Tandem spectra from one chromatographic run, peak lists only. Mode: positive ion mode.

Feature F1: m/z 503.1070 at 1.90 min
221.1176:152 281.0664:999 341.1156:350 415.1798:610 423.1402:135 443.0183:209 459.2933:190 484.6762:509 485.2950:221 486.2221:372

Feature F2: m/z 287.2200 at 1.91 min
106.8940:48 124.9994:49 126.8832:37 177.0671:999 179.9993:50 189.0745:35 222.2432:33 224.9656:114 246.0155:216 255.7604:38

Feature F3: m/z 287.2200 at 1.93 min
173.1727:182 177.1319:469 227.0916:292 241.2806:302 243.1846:168 245.1935:167 245.9514:266 259.1648:161 269.2260:999 270.1548:188

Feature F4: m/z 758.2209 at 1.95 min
281.0305:999 341.0265:186 355.2787:205 415.1283:104 429.1581:500 503.1582:969 565.0883:76 740.5408:100 741.2152:104 742.0613:70

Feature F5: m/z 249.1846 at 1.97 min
175.1777:83 189.1021:79 191.1067:64 203.2105:56 205.2487:57 207.1790:121 207.9381:113 221.2672:57 231.1233:999 232.0020:118

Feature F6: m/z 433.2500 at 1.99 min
210.9573:88 307.2187:100 321.0737:604 322.8565:431 335.1145:144 345.1432:150 373.0438:203 392.0089:126 415.2141:999 416.2003:733

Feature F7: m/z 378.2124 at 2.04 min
101.0537:159 113.1435:214 197.2395:173 315.2162:336 336.8815:693 337.8512:231 343.2960:198 351.3026:168 360.0888:965 361.1161:999

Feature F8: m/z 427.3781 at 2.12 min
129.0219:135 185.1458:93 269.1833:999 287.2036:276 315.2081:136 323.1533:59 386.0917:91 391.3322:84 409.1454:128 410.2192:133

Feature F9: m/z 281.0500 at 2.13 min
104.9916:33 123.0804:42 133.1008:41 210.1279:84 221.1425:43 224.2023:38 245.1506:37 263.1246:49 263.1958:42 281.0505:999

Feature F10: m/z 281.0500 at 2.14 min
123.1161:62 141.1621:75 181.2249:105 210.1308:166 221.0725:322 223.1180:117 235.2140:265 239.9419:238 245.1922:131 263.1888:999

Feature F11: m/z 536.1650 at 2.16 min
149.0445:497 167.0551:190 221.0839:103 223.0632:100 281.0505:579 299.0611:999 341.0169:62 344.9759:228 359.0278:162 415.0356:439

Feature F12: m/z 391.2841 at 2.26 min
148.9953:999 167.1523:169 261.0520:186 279.1888:760 279.9641:37 333.1026:22 363.2362:27 373.0680:111 374.2244:88

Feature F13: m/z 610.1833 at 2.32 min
149.0445:147 221.0838:228 239.0945:144 281.0505:123 285.0089:260 299.0609:180 355.0692:999 400.9834:81 415.0355:97 418.9942:79

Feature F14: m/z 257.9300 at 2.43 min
123.0528:95 135.1413:81 198.1179:104 212.2577:97 214.1345:65 216.1014:152 216.9750:652 223.2426:84 239.2766:159 241.2516:999

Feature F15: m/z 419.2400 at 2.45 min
127.1235:249 275.1908:725 293.2925:283 358.9890:156 375.1856:152 378.8905:198 383.8945:193 389.0165:146 401.2828:999 402.0998:202

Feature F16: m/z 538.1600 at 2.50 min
149.0446:809 167.0549:276 281.0504:449 283.0477:493 299.0610:854 300.0616:403 301.0584:999 346.9735:251 361.0262:186 417.0337:715

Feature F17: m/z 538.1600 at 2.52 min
281.0550:84 282.1164:36 283.0097:112 505.1102:341 520.3120:104 521.1498:999

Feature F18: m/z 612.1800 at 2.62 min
149.0446:219 221.0839:249 239.0950:134 285.0087:280 287.0066:176 299.0610:166 301.0576:153 355.0691:554 356.0697:397 357.0670:999

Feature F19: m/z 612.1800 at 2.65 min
281.0791:43 283.0390:48 336.9395:33 355.0600:598 356.0630:346 357.0893:999 357.9942:40 579.0056:108 593.8244:54 595.2980:86

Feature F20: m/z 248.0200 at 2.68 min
106.8921:160 159.0650:999 188.0886:118 230.1072:138

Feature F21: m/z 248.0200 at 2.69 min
160.0447:66 177.1863:54 190.1448:58 202.0880:61 203.0572:93 206.0936:139 213.1304:264 220.2183:55 230.2619:999 231.1434:837

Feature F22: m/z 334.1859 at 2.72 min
101.0672:115 115.0511:84 169.1762:107 171.0409:98 197.1325:100 271.1390:199 289.2279:264 299.2379:167 316.1070:700 317.0611:999

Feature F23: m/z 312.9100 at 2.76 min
171.1807:72 205.0809:109 248.8551:74 267.1606:267 268.1433:99 277.0773:84 285.1992:111 294.1911:346 295.1261:999 296.1945:127

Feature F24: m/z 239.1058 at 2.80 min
89.0986:107 131.0726:114 133.0100:299 177.0692:161 179.0994:118 181.1187:108 193.2261:167 203.0773:160 211.0640:131 221.1096:999

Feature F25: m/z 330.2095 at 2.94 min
163.1072:55 267.1374:158 270.2186:58 284.1528:100 285.1037:227 294.2616:104 295.1875:118 298.2093:133 312.1298:987 313.1429:999

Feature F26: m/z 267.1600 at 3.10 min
123.0119:64 169.0538:103 207.0966:124 209.2018:85 211.1689:67 221.1066:236 225.1486:73 231.2187:117 249.1306:999 250.1338:81

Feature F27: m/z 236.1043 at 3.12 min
97.0817:101 165.1417:28 176.1277:29 178.0477:53 179.0826:37 193.0785:52 194.0326:32 217.1402:204 218.1544:387 219.0475:999

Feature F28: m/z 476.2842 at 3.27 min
104.9916:170 133.0856:999 148.0333:222 177.1121:222 226.9881:152 238.0492:200 312.1243:146 387.2476:146 417.2625:214 457.2534:197

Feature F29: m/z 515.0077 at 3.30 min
104.9922:376 186.9951:999 268.9982:559

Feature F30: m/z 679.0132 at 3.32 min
104.9921:116 186.9949:410 268.9979:999

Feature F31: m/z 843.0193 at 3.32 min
515.0157:263 597.0331:67 677.3639:26 679.0286:999 760.3214:43 761.0342:359

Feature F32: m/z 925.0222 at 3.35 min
597.1908:116 678.9624:100 761.0095:999 842.4369:97 843.1324:726

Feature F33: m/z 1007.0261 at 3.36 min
655.4183:34 679.0205:108 713.6200:36 761.1742:116 842.1836:118 843.1040:999 925.1471:285 949.3970:37 988.7722:41 989.8108:56

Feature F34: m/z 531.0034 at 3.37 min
104.9921:86 128.9532:27 144.9845:200 186.9949:233 203.0649:121 217.0811:22 226.9875:999 268.9978:255 285.0691:23 308.9910:21

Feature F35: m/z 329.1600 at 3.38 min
123.0415:219 137.0570:244 164.9202:999 181.0831:126 183.0623:391 195.0988:66 197.0780:509 246.9230:87 255.1198:562 329.1563:879

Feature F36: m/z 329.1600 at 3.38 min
123.0119:135 137.0209:410 137.9707:90 181.0721:198 183.0560:427 195.1327:172 197.0556:848 239.1175:133 246.9215:296 255.1242:999

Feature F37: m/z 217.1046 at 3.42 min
83.1108:331 98.0091:999 113.0636:491 138.1342:415 154.9692:687 156.0512:608 172.1064:404 187.1697:510 199.0655:568 200.0724:491

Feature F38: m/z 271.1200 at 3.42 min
123.0414:96 125.0207:31 128.9533:999 137.0572:51 140.1429:94 197.0780:312 198.1115:22 213.0222:77 239.0878:41

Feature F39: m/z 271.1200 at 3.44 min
123.0240:157 137.0795:271 140.1703:128 171.2198:78 181.1305:93 197.0757:999 225.1623:159 238.9498:271 253.1145:367 254.0725:148

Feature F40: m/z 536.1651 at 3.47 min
149.0446:502 167.0551:181 221.0840:91 223.0632:104 281.0506:556 299.0612:999 341.0171:73 344.9759:219 359.0281:157 415.0357:439

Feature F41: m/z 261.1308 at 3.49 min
106.8921:29 120.0808:118 150.0138:29 164.9204:88 205.1211:74 226.1085:45 243.1315:24 243.1780:27 258.1010:92 261.1296:999

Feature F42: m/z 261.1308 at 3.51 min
169.1244:88 201.0947:127 205.1115:999 225.1605:232 226.1329:481 233.2577:81 237.1718:83 243.1918:982 244.2188:497 253.0710:185

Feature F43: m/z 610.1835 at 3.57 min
149.0445:148 221.0840:261 239.0945:160 281.0504:115 285.0089:271 299.0611:206 355.0694:999 400.9843:91 415.0361:98 418.9940:88

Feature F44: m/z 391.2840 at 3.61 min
71.0598:175 113.0493:330 148.9903:999 166.9901:181 261.0849:239 271.2144:36 279.1106:958 347.0983:37 373.0557:82 374.2451:65

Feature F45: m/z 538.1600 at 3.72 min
281.0488:82 282.1107:43 283.0211:100 505.0871:380 520.2681:60 521.1774:999

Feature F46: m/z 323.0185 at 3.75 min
163.1612:39 164.9949:43 210.8945:59 239.0166:69 241.1022:91 248.0494:57 262.2772:62 277.1921:85 305.0752:999 305.6913:75

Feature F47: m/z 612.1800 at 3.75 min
149.0446:238 221.0840:275 239.0948:164 285.0090:241 287.0066:179 299.0605:232 301.0576:146 355.0691:672 356.0700:395 357.0667:999

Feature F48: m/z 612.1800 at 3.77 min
281.2099:98 283.1752:35 355.0971:559 356.0546:388 357.0621:999 357.9940:36 371.1368:79 579.3228:41 593.9161:59 594.9888:105

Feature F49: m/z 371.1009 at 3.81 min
89.1094:23 133.0412:88 171.1234:999 177.0813:107 221.1572:28 265.1931:38 283.1441:62 327.2528:23 353.2644:90 355.0764:496

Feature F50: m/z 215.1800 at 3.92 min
74.0874:417 97.0753:369 99.1251:999 123.1341:197 138.0966:280 140.1252:289 155.0626:435 156.1432:312 185.1825:320 197.1660:506

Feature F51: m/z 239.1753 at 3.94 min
89.0726:268 123.0681:90 133.0170:999 140.1007:49 151.0803:110 166.0827:98 177.0795:318 195.0812:110 221.1145:384 222.1252:167

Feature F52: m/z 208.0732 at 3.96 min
126.0611:999 180.1183:982 180.7788:59 189.1951:36 190.1428:130

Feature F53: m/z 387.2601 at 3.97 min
123.0415:75 137.0570:43 171.1488:999 181.0828:157 183.0623:255 187.1439:52 195.0984:190 197.0776:44 255.1197:422 313.1620:126

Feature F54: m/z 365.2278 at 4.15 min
291.2136:99 292.2073:169 302.2218:123 305.1371:160 307.2837:157 319.3190:92 323.0949:118 329.3572:96 347.2263:999 348.1863:140

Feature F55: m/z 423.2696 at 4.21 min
239.2005:153 283.1070:175 329.2950:270 341.2224:83 349.2080:115 363.2314:141 365.1894:134 387.3677:105 405.2999:999 406.2283:174

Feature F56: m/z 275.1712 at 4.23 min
59.0547:999 240.1821:97 257.1883:173 258.1339:539

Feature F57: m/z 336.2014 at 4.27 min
115.0199:616 123.0089:752 141.0257:230 201.0608:225 251.1705:165 261.0695:205 291.1572:717 301.1293:613 318.2057:737 319.1411:999

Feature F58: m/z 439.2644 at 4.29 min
299.1395:124 339.1411:94 363.1982:108 365.2205:170 379.1504:269 381.2681:417 403.3242:95 421.2544:999 422.2776:256 430.3892:102

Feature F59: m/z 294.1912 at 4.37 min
101.1348:184 123.1564:313 140.1748:197 181.2082:258 208.9259:114 220.1730:132 231.2426:536 235.9296:201 276.2030:999 277.2089:362

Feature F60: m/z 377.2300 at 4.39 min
302.0400:182 303.1763:289 317.2013:131 319.2316:160 342.2632:205 345.1695:160 359.2445:999 360.2113:361 368.0482:205 368.7652:205

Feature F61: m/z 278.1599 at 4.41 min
181.0426:252 204.0581:47 215.0444:999 218.1000:66 220.1476:57 221.1580:63 243.1295:82 250.2943:99 260.1297:505 261.0741:500

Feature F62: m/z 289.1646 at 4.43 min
215.1440:267 243.1749:190 244.1564:508 247.2805:158 253.2567:160 254.2136:165 257.2210:148 261.2388:201 271.2499:952 272.1931:999

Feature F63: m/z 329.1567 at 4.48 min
122.9688:143 137.0072:288 181.0292:206 183.0175:286 195.0456:228 197.0395:370 239.0557:56 255.0917:999 269.1287:56 311.1473:63

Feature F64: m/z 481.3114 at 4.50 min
157.0424:642 215.1100:147 353.3407:226 369.1981:999 387.2494:759 405.1697:883 423.3439:264 463.3079:734 464.3778:217 473.0005:714

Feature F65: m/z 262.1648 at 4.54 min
97.0753:224 99.0900:131 109.1440:147 111.0931:147 127.0371:147 185.1824:167 217.2156:257 227.0069:999 244.2446:293 245.1273:821

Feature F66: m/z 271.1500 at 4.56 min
101.1292:151 113.0056:999 122.9950:221 137.0125:201 138.0381:187 139.0023:624 171.0596:539 197.0556:974 225.0979:888 253.0902:961

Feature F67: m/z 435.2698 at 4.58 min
255.2437:150 269.1823:246 287.1750:248 295.1945:209 321.1403:162 323.0231:166 361.2409:242 377.2127:473 400.2176:158 417.2656:999

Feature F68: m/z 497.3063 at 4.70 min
309.1600:153 323.1722:170 365.2587:157 367.2160:264 409.3330:240 421.3169:389 437.2956:259 439.3108:630 479.3003:999 480.1624:188

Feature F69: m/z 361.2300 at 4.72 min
197.1278:465 211.1336:535 212.9858:876 229.1259:382 255.1411:721 287.1373:999 326.2425:421 329.1880:399 343.1263:698 344.2628:487

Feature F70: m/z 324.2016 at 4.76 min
152.1063:124 193.1422:66 222.0399:71 249.1285:78 266.0752:66 278.0760:164 305.2437:82 306.1295:999 307.0880:205 307.9472:70

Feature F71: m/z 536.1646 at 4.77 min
149.0446:483 167.0551:179 221.0841:110 223.0631:92 239.0946:75 281.0505:554 299.0611:999 344.9758:223 359.0277:166 415.0357:472

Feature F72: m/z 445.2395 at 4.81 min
136.9599:147 181.0625:354 195.1060:834 239.0963:141 253.1308:626 311.1810:490 313.1616:354 371.2071:999 428.4373:103 429.1183:908

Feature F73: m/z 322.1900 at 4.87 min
156.1611:207 196.1129:166 220.1206:179 260.2957:127 264.0877:139 276.2941:254 287.1522:390 289.8539:176 304.0921:999 305.1881:611

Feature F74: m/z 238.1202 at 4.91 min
124.0428:36 139.1374:25 156.0996:999 166.1165:63 179.2322:27 180.0626:267 195.1495:24 219.0726:46 220.0755:146 221.0916:32

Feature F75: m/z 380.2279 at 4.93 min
193.1461:123 233.2964:140 249.2047:182 275.2083:118 293.1286:218 307.1885:285 321.2591:566 323.2154:306 363.2708:999 364.2657:229

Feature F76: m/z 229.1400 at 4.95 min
96.1185:999 102.0695:81 155.1356:173 156.1539:675 169.1797:629 183.2047:473 184.1975:67 193.1402:245 201.2314:65 211.1637:800

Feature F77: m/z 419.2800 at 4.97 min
123.1268:280 197.0828:389 211.1983:328 213.0494:539 255.2351:383 269.1829:294 271.1762:677 287.0400:440 345.1997:999 401.2423:797

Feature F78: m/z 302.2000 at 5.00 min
169.1219:80 179.1537:45 227.2195:60 239.1904:64 257.2735:60 266.2632:43 267.1499:539 270.2575:54 284.2170:201 285.2283:999

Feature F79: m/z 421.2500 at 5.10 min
263.2036:87 308.8948:107 347.2068:120 361.1537:176 363.1703:166 377.3067:104 385.3283:91 389.4032:113 403.2239:999 404.2321:212

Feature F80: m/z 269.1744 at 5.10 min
109.1010:373 123.1166:476 153.0906:276 163.1478:351 165.1634:457 195.0994:347 205.1581:249 209.1530:459 251.1629:264 269.1714:999

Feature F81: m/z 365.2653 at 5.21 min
119.1112:116 127.0954:93 289.1580:144 291.2250:105 305.1773:173 307.2594:272 319.1733:104 329.1918:171 347.2123:999 348.1795:202

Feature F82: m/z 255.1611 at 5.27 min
123.0973:115 138.1654:64 195.1913:499 197.2324:69 209.1497:85 219.2162:127 222.1499:81 236.2304:72 237.1825:999 240.2740:66

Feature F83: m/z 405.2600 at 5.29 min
285.1497:181 331.3313:152 342.2310:150 345.0794:161 347.2162:333 359.4353:140 369.2396:140 387.2041:999 388.2913:538 405.2625:152

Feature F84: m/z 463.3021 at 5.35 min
257.1484:74 369.2262:134 387.3675:86 389.3383:71 403.3061:138 404.8271:90 405.4449:186 427.3216:119 445.4180:556 446.1747:999

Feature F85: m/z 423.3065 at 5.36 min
97.0651:526 99.0443:529 101.0597:515 123.0803:999 140.1431:813 156.1382:606 193.0823:606 251.1246:700 279.1521:499 363.1767:523

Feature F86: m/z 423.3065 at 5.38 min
213.1056:109 215.1044:96 329.2375:155 335.2457:75 347.1758:999 349.1177:76 365.1821:555 387.3222:76 405.2917:339 414.9339:64

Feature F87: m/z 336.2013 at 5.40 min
97.1185:117 113.1371:88 123.1112:146 136.0996:76 262.2069:100 273.2219:308 276.1524:83 301.2469:93 318.2451:999 319.2141:386

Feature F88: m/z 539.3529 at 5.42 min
123.0207:159 181.0871:184 214.9567:665 409.2508:132 445.1953:710 463.2322:999 481.2842:351 506.1054:398 521.3548:272 522.1483:950

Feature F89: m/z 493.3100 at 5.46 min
285.2113:150 287.1557:151 399.4086:162 419.3023:319 433.2466:366 435.3262:807 458.3544:123 461.2283:196 475.2043:999 476.2289:182

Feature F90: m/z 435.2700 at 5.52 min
292.2388:112 322.9356:137 361.1849:118 375.3434:102 377.1319:323 388.3831:133 400.2602:93 417.2301:999 418.2574:188 426.9308:88

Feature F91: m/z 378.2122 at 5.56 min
99.0637:429 109.0928:184 113.0381:264 123.0455:281 157.1549:256 248.1423:239 332.3797:193 343.2353:312 360.1825:999 361.1708:591

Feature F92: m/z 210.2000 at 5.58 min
138.0926:999 153.1028:155 182.0977:32 192.1142:166 193.1584:38

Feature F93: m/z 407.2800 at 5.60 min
116.1032:214 292.2849:999 304.2891:276 305.1956:719 347.0302:140 349.3140:90 361.3664:86 375.2019:75 389.3202:822 390.2829:248

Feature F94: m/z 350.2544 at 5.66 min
99.0603:58 140.1040:115 276.2956:62 287.2504:127 292.1551:999 293.1979:63 314.3584:58 322.3879:70 332.1961:755 333.1516:228

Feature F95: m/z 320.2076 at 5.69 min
99.1039:155 139.1831:101 157.0138:149 195.1336:211 227.0826:122 237.1363:172 246.1366:110 285.2050:123 302.1856:639 303.1367:999

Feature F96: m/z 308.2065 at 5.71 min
101.0782:120 224.1602:77 248.2232:94 251.2166:93 262.3099:172 264.2796:118 266.2846:65 279.2458:72 290.1931:999 291.1721:721

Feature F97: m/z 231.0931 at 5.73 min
139.1611:377 157.1125:235 175.2047:446 185.0655:188 187.1764:166 189.1000:364 199.1675:141 203.2021:655 213.1791:999 214.2458:524

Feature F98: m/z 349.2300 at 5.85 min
123.0922:83 233.2157:131 247.0964:97 289.2656:108 291.2552:191 292.2442:251 313.2802:147 331.2364:999 332.1679:136 349.2319:127

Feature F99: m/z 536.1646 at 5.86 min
149.0446:512 167.0551:179 221.0842:100 223.0631:98 281.0506:582 299.0612:999 341.0169:76 344.9760:225 359.0279:169 415.0358:446

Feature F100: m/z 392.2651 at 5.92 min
112.9789:241 148.9894:252 280.1060:189 292.2191:791 293.1466:793 329.1703:250 334.2773:205 357.1754:434 374.3271:819 375.1513:999

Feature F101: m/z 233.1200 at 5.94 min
111.0728:42 187.1041:999 189.1532:57 191.1581:34 205.1211:183 215.1260:479 216.1224:25

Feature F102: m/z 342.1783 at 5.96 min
91.1247:155 225.1595:104 279.2770:125 282.2130:125 297.2228:245 307.2233:274 308.2906:107 310.2742:125 324.2251:537 325.2125:999

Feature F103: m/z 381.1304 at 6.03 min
88.0820:343 292.2821:147 293.2531:280 321.2051:311 323.2378:206 334.1348:173 335.2098:999 336.2103:605 363.2358:913 364.2296:179

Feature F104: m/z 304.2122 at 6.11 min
125.0624:174 169.0941:173 211.0962:520 221.1297:225 246.2650:142 258.1151:214 269.3262:192 273.9858:142 286.1048:999 287.2047:837

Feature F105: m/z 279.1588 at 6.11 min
123.0802:104 135.0801:148 137.0959:121 149.0230:227 149.0594:999 163.0751:106 181.0857:133 243.1376:125 261.1476:198 279.1568:935

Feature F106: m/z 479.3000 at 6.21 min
142.0421:306 160.0613:620 320.1718:182 334.2546:137 391.3421:91 392.2863:133 419.1667:60 421.3182:87 460.5238:82 461.3019:999

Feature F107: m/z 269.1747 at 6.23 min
123.0839:98 195.1913:46 205.1781:36 209.2054:105 223.2355:83 233.1889:113 237.1268:142 251.1926:999 252.1719:42 254.2545:184

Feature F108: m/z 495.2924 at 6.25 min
142.0615:149 160.0912:268 176.1335:63 336.3188:118 407.3506:62 421.3387:55 435.3169:160 437.1946:185 477.2890:999 478.2902:69

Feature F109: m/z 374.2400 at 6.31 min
123.0607:97 255.1633:85 291.1383:999 300.2148:204 311.2168:134 314.1477:93 329.2617:104 339.1573:128 356.2819:617 357.1457:682

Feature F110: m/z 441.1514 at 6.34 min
195.0115:110 305.0725:362 309.2200:125 311.1805:150 353.1465:207 367.1964:136 381.2672:352 423.1664:685 424.2190:164 441.1472:999

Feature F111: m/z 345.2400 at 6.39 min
122.9691:130 197.0210:107 229.2050:98 257.1682:102 271.1836:223 285.1666:177 309.2834:121 310.2107:106 327.2224:999 328.2099:480

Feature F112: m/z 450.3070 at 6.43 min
292.2958:63 362.3155:67 363.2848:139 390.2096:104 391.3452:103 392.2741:999 415.3676:61 431.6781:63 432.3372:458 433.2581:216

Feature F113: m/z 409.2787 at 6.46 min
292.1837:204 293.1591:193 332.2092:39 333.2369:65 336.2636:29 361.2291:40 391.2751:69 392.2374:999 392.8737:47

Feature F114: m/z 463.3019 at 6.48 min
157.0433:147 364.2756:117 369.1745:421 372.2979:163 376.3271:143 387.2542:298 403.1719:133 405.2403:390 445.2233:865 446.1503:999

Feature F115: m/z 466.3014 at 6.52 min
292.2139:114 293.2415:132 365.2457:117 392.2625:592 393.2383:527 408.2457:576 419.3306:550 420.3400:98 448.3211:999 449.1895:868

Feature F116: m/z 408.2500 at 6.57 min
292.1943:999 332.2364:255 360.2430:110 361.2422:52 390.2707:32 391.2555:22

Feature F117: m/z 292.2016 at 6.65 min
164.0841:70 208.9662:469 215.0567:253 218.1394:69 219.1370:109 234.0900:92 256.0892:90 264.1938:69 274.2303:999 275.2197:411

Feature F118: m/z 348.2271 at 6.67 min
99.0507:68 264.1809:198 265.1352:222 274.2421:51 288.1990:66 292.2876:121 313.2518:99 316.2586:53 330.2430:999 331.1830:344

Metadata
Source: Homo sapiens
Acquired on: LTQ Orbitrap Velos
Extract: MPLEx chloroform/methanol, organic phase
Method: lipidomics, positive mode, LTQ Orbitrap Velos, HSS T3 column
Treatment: icMERS-CoV infection
Material: primary human airway epithelial cells
Time: 0 h
Study: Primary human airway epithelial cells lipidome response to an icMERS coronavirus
